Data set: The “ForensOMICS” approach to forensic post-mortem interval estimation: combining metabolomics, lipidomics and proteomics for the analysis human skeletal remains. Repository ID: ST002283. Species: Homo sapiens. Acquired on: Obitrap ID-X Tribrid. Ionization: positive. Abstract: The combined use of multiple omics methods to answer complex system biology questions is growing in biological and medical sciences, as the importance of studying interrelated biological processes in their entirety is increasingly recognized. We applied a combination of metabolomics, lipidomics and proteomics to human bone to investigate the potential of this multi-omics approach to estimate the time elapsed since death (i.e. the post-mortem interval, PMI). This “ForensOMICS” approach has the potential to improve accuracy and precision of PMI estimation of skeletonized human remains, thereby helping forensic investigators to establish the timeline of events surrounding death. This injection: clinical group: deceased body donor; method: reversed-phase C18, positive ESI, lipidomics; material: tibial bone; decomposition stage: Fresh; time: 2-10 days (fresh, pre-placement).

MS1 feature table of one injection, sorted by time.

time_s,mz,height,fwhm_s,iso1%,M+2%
96,805.425,5.4e5,7,-,-
96,650.899,5.4e5,6,-,-
96,469.395,5.3e5,4,-,-
96,680.340,5.2e5,4,-,-
97,608.387,2.5e6,6,-,-
97,595.323,8.7e5,5,-,-
97,720.372,8.2e5,2,-,-
97,850.448,7.7e5,5,-,-
97,584.359,7.0e5,7,63,-
97,679.346,6.6e5,4,-,-
97,847.431,6.6e5,7,-,-
97,664.339,6.4e5,3,-,-
97,749.399,5.9e5,3,-,-
97,750.381,5.7e5,6,-,-
97,738.381,5.7e5,6,-,-
97,384.190,5.6e5,5,-,-
97,819.434,5.2e5,7,-,-
97,623.319,7.0e5,4,-,-
97,680.374,6.8e5,5,-,-
97,666.360,6.0e5,6,-,-
97,748.401,5.5e5,5,-,-
97,625.336,5.5e5,7,-,-
98,520.335,3.7e6,5,-,-
98,564.361,3.2e6,6,25,-
98,651.349,8.8e5,7,-,-
98,467.263,8.3e5,5,-,-
98,667.347,7.9e5,4,-,-
98,692.375,7.2e5,6,-,-
98,708.372,7.2e5,6,-,-
98,622.321,7.2e5,3,-,-
98,552.280,7.1e5,4,-,-
98,538.301,6.9e5,3,-,-
98,398.205,6.7e5,5,-,-
98,663.351,6.6e5,6,-,-
98,742.391,6.4e5,4,-,-
98,800.397,6.2e5,6,-,-
98,453.248,6.1e5,5,-,-
98,505.319,6.1e5,5,51,-
98,668.378,5.7e5,4,-,-
98,803.409,5.7e5,4,-,-
98,566.295,5.7e5,5,-,-
98,538.264,5.6e5,5,-,-
98,635.353,5.6e5,6,-,-
98,780.420,5.5e5,8,-,-
98,665.329,5.4e5,3,-,-
99,578.295,9.0e5,2,-,-
99,568.311,6.5e5,5,-,-
99,495.259,6.4e5,6,-,-
99,469.243,6.1e5,5,-,-
99,524.285,6.1e5,5,-,-
99,821.453,6.0e5,3,-,-
99,649.335,6.0e5,6,-,-
99,596.305,5.9e5,5,-,-
99,497.274,5.5e5,7,-,-
99,665.368,9.2e5,6,-,-
99,673.333,7.6e5,4,-,-
99,580.311,7.5e5,5,-,-
99,517.240,6.4e5,4,-,-
99,657.336,6.3e5,7,-,-
99,440.216,6.1e5,5,-,-
99,550.300,5.7e5,4,-,-
99,465.247,5.6e5,3,-,-
99,491.225,5.6e5,3,-,-
99,562.299,5.3e5,5,-,-
100,454.231,7.7e5,5,-,-
100,505.241,7.6e5,3,-,-
100,477.246,6.9e5,5,-,-
100,637.333,6.4e5,6,-,-
100,382.210,6.2e5,4,-,-
100,392.193,6.1e5,4,-,-
100,533.235,6.0e5,3,-,-
100,554.296,6.0e5,5,-,-
100,576.279,5.9e5,4,-,-
100,714.359,5.9e5,4,-,-
100,537.268,5.6e5,6,-,-
100,675.347,5.6e5,5,-,-
100,503.262,5.4e5,6,-,-
100,367.199,5.4e5,6,-,-
100,389.182,5.2e5,5,-,-
100,432.282,3.7e6,5,22,-
100,481.264,3.6e6,2,-,-
100,525.290,3.3e6,2,17,-
100,419.192,2.3e6,5,-,-
100,569.315,2.2e6,2,-,-
100,487.363,1.5e6,3,-,-
100,531.388,1.4e6,2,-,-
100,575.415,1.3e6,2,-,-
100,602.293,1.3e6,4,-,-
100,613.341,1.2e6,3,-,-
100,619.441,1.1e6,3,-,-
100,489.246,1.1e6,4,-,-
100,519.256,1.0e6,4,-,-
100,657.369,1.0e6,3,-,-
100,481.244,1.0e6,4,-,-
100,443.337,1.0e6,3,-,-
100,525.269,9.6e5,6,-,-
100,547.251,9.3e5,4,-,-
100,371.230,9.2e5,4,-,-
100,630.324,9.0e5,6,53,-
100,424.221,8.7e5,6,-,-
100,517.373,8.6e5,3,-,-
100,476.214,8.4e5,4,-,-
100,521.338,8.3e5,6,-,-
100,707.494,8.1e5,2,-,-
100,379.197,7.9e5,3,-,-
100,447.235,7.6e5,6,-,-
100,517.277,7.3e5,7,-,-
100,816.497,7.1e5,3,-,-
100,446.203,7.1e5,4,-,-
100,497.238,6.8e5,3,-,-
100,437.219,6.7e5,3,-,-
100,490.230,6.7e5,5,-,-
100,590.294,6.5e5,4,-,-
100,420.188,6.5e5,4,-,-
100,860.523,6.5e5,7,-,-
100,608.341,6.4e5,7,-,-
100,399.310,6.4e5,7,-,-
100,520.315,6.4e5,3,-,-
100,376.198,6.3e5,5,-,-
100,491.262,6.3e5,3,-,-
100,475.266,6.2e5,6,-,-
100,546.267,6.2e5,3,-,-
100,531.256,6.1e5,3,-,-
100,588.278,6.0e5,3,-,-
100,609.305,6.0e5,4,-,-
100,410.205,5.9e5,6,-,-
100,505.278,5.8e5,5,-,-
100,541.264,5.8e5,6,-,-
100,618.288,5.7e5,4,-,-
100,560.283,5.7e5,3,-,-
100,644.305,5.5e5,6,-,-
100,777.428,5.5e5,5,-,-
100,462.235,5.4e5,8,-,-
100,904.550,5.3e5,5,-,-
101,397.210,1.6e6,6,17,-
101,434.203,1.3e6,3,-,-
101,412.221,1.3e6,6,-,-
101,417.177,9.8e5,3,-,-
101,533.272,7.4e5,6,-,-
101,448.219,7.0e5,7,-,-
101,395.194,6.8e5,7,-,-
101,365.159,6.8e5,4,-,-
101,363.166,6.5e5,6,-,-
101,476.290,6.4e5,5,-,-
101,432.224,5.7e5,3,-,-
101,772.471,5.6e5,5,-,-
101,404.193,5.5e5,5,-,-
101,511.289,5.5e5,8,-,-
101,475.230,5.5e5,4,-,-
101,378.214,5.4e5,4,-,-
102,684.418,6.6e5,6,-,-
102,689.429,6.2e5,6,104,-
103,667.416,1.0e6,5,81,-
104,579.363,2.2e6,6,76,-
104,355.199,2.0e6,7,20,-
104,601.376,2.0e6,6,90,-
104,377.182,2.0e6,5,-,-
104,623.389,1.9e6,5,65,-
104,557.851,1.7e6,6,50,-
104,645.403,1.4e6,5,75,-
104,1008.612,1.2e6,9,-,-
104,405.213,1.0e6,5,-,-
104,1052.638,9.9e5,6,57,-
104,1096.664,7.4e5,6,71,-
104,640.392,7.3e5,5,-,-
104,375.166,6.9e5,6,-,-
104,432.264,6.8e5,6,-,-
104,442.303,6.4e5,6,-,-
104,353.183,6.1e5,6,-,-
104,1140.690,5.7e5,5,-,-
104,513.825,1.4e6,9,-,-
104,381.215,6.1e5,5,-,-
105,535.337,2.9e6,7,46,-
105,557.350,2.2e6,7,-,-
105,383.231,1.0e6,7,-,-
105,741.460,7.2e5,7,53,-
106,513.324,2.1e6,9,-,-
106,397.246,5.9e5,9,-,-
106,491.311,2.2e6,7,54,-
107,469.298,1.9e6,7,56,-
107,719.447,6.6e5,7,114,-
108,876.533,3.4e6,7,48,15
108,631.395,3.0e6,8,-,-
108,920.560,2.5e6,7,50,15
108,675.421,1.9e6,7,65,-
108,653.910,1.7e6,9,42,-
108,964.586,1.7e6,9,51,-
108,697.434,1.2e6,7,67,-
108,447.285,1.1e6,8,51,-
108,1009.616,9.4e5,6,-,-
108,853.437,7.4e5,4,-,-
108,897.463,6.4e5,6,47,-
109,741.482,8.3e5,7,58,-
110,980.597,3.7e6,7,67,23
110,609.381,3.5e6,7,89,-
110,521.329,3.4e6,8,61,-
110,1068.649,2.9e6,4,52,23
110,612.376,2.7e6,6,36,9
110,653.408,2.5e6,7,-,-
110,789.485,2.2e6,7,25,-
110,1112.675,2.0e6,3,56,25
110,1156.702,1.1e6,5,71,25
110,524.324,1.0e6,8,-,-
110,809.411,9.0e5,5,37,-
110,721.359,6.7e5,5,36,-
110,834.514,6.5e5,7,-,-
110,785.506,6.0e5,6,100,-
110,633.306,5.6e5,5,-,-
110,677.332,5.6e5,5,-,-
110,676.424,5.6e5,8,-,-
110,443.235,5.5e5,7,-,-
111,543.342,3.5e6,8,66,-
111,1024.623,3.1e6,7,57,31
111,631.897,2.2e6,6,44,-
111,568.350,1.7e6,7,31,-
111,499.818,1.5e6,8,39,-
111,763.495,6.8e5,5,94,-
111,727.452,6.3e5,7,-,-
111,765.385,6.3e5,5,-,-
111,749.465,5.4e5,7,104,-
113,477.303,1.0e6,9,54,-
114,499.316,2.2e6,9,-,-
114,705.439,7.6e5,9,96,-
114,409.258,6.0e5,11,-,-
115,661.413,1.7e6,5,80,-
115,639.902,1.5e6,7,-,-
115,683.426,1.3e6,6,66,-
116,639.400,1.9e6,6,37,-
116,850.524,1.2e6,6,-,-
117,595.373,2.8e6,5,79,-
117,617.386,2.5e6,6,64,-
117,356.281,1.2e6,12,-,-
117,762.472,1.0e6,5,-,-
117,408.370,9.3e5,7,29,-
118,573.360,2.3e6,6,92,-
118,1040.632,3.0e6,6,-,-
118,1084.659,3.0e6,4,66,25
118,551.347,2.2e6,6,71,-
118,1128.685,2.0e6,5,70,26
118,660.488,1.1e6,12,25,-
118,1172.711,1.1e6,5,70,38
118,792.566,8.6e5,10,35,-
118,1042.639,8.4e5,6,-,-
118,602.448,5.6e5,5,-,-
120,358.297,3.1e6,8,22,-
120,1041.636,1.8e6,6,-,-
120,529.334,1.7e6,6,60,-
120,998.613,9.1e5,6,-,-
120,418.355,8.9e5,12,-,-
120,351.254,5.3e5,8,-,-
122,502.350,6.1e5,6,58,-
122,628.386,3.4e6,5,41,-
122,412.323,1.1e6,5,28,94
122,942.639,8.2e5,3,52,-
122,369.265,5.7e5,8,-,-
122,391.248,5.3e5,7,-,-
123,584.360,2.1e6,5,38,9
123,616.462,1.1e6,13,24,-
123,898.612,1.1e6,5,44,25
124,866.533,7.7e5,6,-,-
124,855.589,7.2e5,5,34,-
125,540.334,1.2e6,5,35,-
125,766.533,2.8e6,6,41,16
125,810.559,2.6e6,5,45,15
125,854.585,1.5e6,5,-,-
125,353.270,1.3e6,14,21,-
125,528.411,9.6e5,8,24,-
125,572.437,9.2e5,7,20,-
125,496.308,5.7e5,5,31,-
125,576.413,5.5e5,12,29,-
128,416.339,1.7e6,7,29,-
128,776.475,3.1e6,6,56,14
128,722.507,2.6e6,6,46,12
128,371.329,8.3e5,5,25,-
128,395.279,7.2e5,10,-,-
128,498.402,6.6e5,6,31,-
128,484.386,5.9e5,9,29,-
129,393.263,7.1e5,11,39,-
130,494.326,1.1e6,6,-,-
130,732.449,3.0e6,5,47,13
130,540.449,8.4e5,16,-,-
130,857.601,6.4e5,22,-,-
130,584.475,6.1e5,10,-,-
130,440.360,6.1e5,9,-,-
130,520.357,5.8e5,2,-,-
130,544.341,5.6e5,6,50,-
132,688.423,2.1e6,5,54,-
132,703.476,6.0e5,10,39,-
132,639.410,5.8e5,5,-,-
132,590.428,3.6e6,5,33,-
132,634.454,3.6e6,5,42,-
132,614.486,3.5e6,8,36,9
132,520.341,2.1e6,6,37,-
132,425.217,1.5e6,4,21,-
132,732.549,1.5e6,8,-,-
132,776.575,1.3e6,7,36,-
132,644.397,1.2e6,4,57,-
132,814.076,1.0e6,8,22,-
132,820.601,9.7e5,6,38,-
132,619.441,6.1e5,3,-,-
132,864.626,6.1e5,6,36,-
132,361.224,6.0e5,4,-,-
132,1080.800,5.3e5,8,-,-
134,414.185,1.1e6,6,26,-
134,369.127,1.1e6,6,24,-
136,546.402,3.1e6,5,30,-
136,688.523,2.1e6,6,35,8
136,672.528,1.8e6,7,41,-
136,730.570,1.5e6,5,43,-
136,728.569,5.3e5,11,-,-
137,502.376,2.0e6,5,27,-
137,418.355,7.0e5,6,37,-
141,600.470,2.5e6,10,44,8
141,502.318,2.5e6,5,33,5
141,788.611,1.4e6,5,41,-
141,865.598,1.2e6,6,103,-
141,458.350,1.1e6,5,30,-
141,508.190,9.1e5,3,44,20
141,597.753,7.3e5,6,111,-
141,502.340,6.9e5,4,-,-
141,612.763,6.6e5,7,-,-
141,644.496,2.0e6,17,37,-
141,843.585,1.7e6,6,89,-
141,887.612,1.1e6,5,94,-
141,846.653,1.1e6,6,57,-
141,568.402,9.6e5,7,-,-
141,583.077,9.4e5,5,112,-
141,909.625,6.7e5,6,81,-
141,507.273,6.6e5,6,41,-
141,879.613,5.6e5,6,-,-
143,556.443,3.5e6,6,32,-
143,553.726,1.4e6,5,91,-
143,568.736,1.2e6,8,-,-
143,844.588,9.0e5,5,-,-
143,747.569,6.7e5,6,-,-
143,622.107,5.3e5,2,-,-
144,518.323,2.6e6,5,23,-
144,821.572,2.1e6,7,92,-
144,904.695,9.8e5,8,49,17
145,512.417,2.8e6,9,28,-
145,799.559,2.4e6,7,87,-
145,539.051,1.1e6,7,87,-
145,524.710,9.1e5,6,63,-
145,554.395,8.3e5,2,-,-
145,524.362,8.2e5,6,-,-
148,468.391,2.7e6,11,25,-
148,402.360,2.2e6,4,27,-
148,352.323,1.8e6,6,22,-
148,509.701,9.9e5,7,57,-
151,424.365,1.9e6,8,25,-
151,368.354,5.5e5,4,19,-
152,480.347,2.6e6,6,28,-
152,456.232,2.3e6,6,33,-
152,452.397,1.2e6,4,22,-
152,378.360,7.6e5,8,-,-
152,466.412,7.2e5,5,32,-
152,510.438,6.1e5,4,-,-
154,510.357,1.9e6,7,29,-
154,411.174,1.3e6,6,-,-
154,448.365,9.7e5,6,-,-
154,668.986,9.2e5,7,-,-
154,420.334,8.9e5,5,26,-
154,408.370,8.7e5,8,-,-
154,363.312,7.5e5,8,25,-
154,380.339,7.1e5,8,-,-
154,572.434,5.2e5,7,-,-
156,710.558,1.6e6,8,48,-
156,712.573,1.2e6,9,41,-
156,813.575,1.1e6,10,-,-
156,356.317,1.0e6,6,28,-
156,682.528,8.7e5,12,-,-
156,527.437,8.3e5,15,-,-
156,698.522,6.6e5,12,-,-
156,680.476,6.5e5,5,72,-
156,726.554,5.4e5,6,-,-
157,582.209,1.5e6,3,52,35
157,687.482,8.8e5,9,62,-
157,540.449,8.4e5,8,-,-
157,708.543,7.8e5,20,55,-
157,371.103,7.3e5,5,31,-
157,651.123,7.3e5,7,88,-
157,665.799,7.0e5,5,81,-
157,554.177,6.5e5,5,47,35
158,1184.847,1.4e6,6,64,27
158,364.344,6.1e5,10,-,-
158,672.528,5.9e5,6,-,-
158,438.300,5.7e5,7,-,-
158,967.666,5.7e5,8,115,-
159,546.402,3.3e6,6,42,-
159,518.370,1.8e6,5,34,-
159,636.448,8.4e5,8,112,-
159,523.326,5.6e5,5,-,-
159,946.156,7.0e5,7,-,-
161,621.772,1.0e6,8,93,-
161,945.654,6.6e5,8,49,-
162,1140.821,1.7e6,6,64,22
162,923.640,1.1e6,4,108,-
162,594.447,6.0e5,3,-,-
162,516.391,5.4e5,6,35,-
163,1096.796,2.4e6,3,66,21
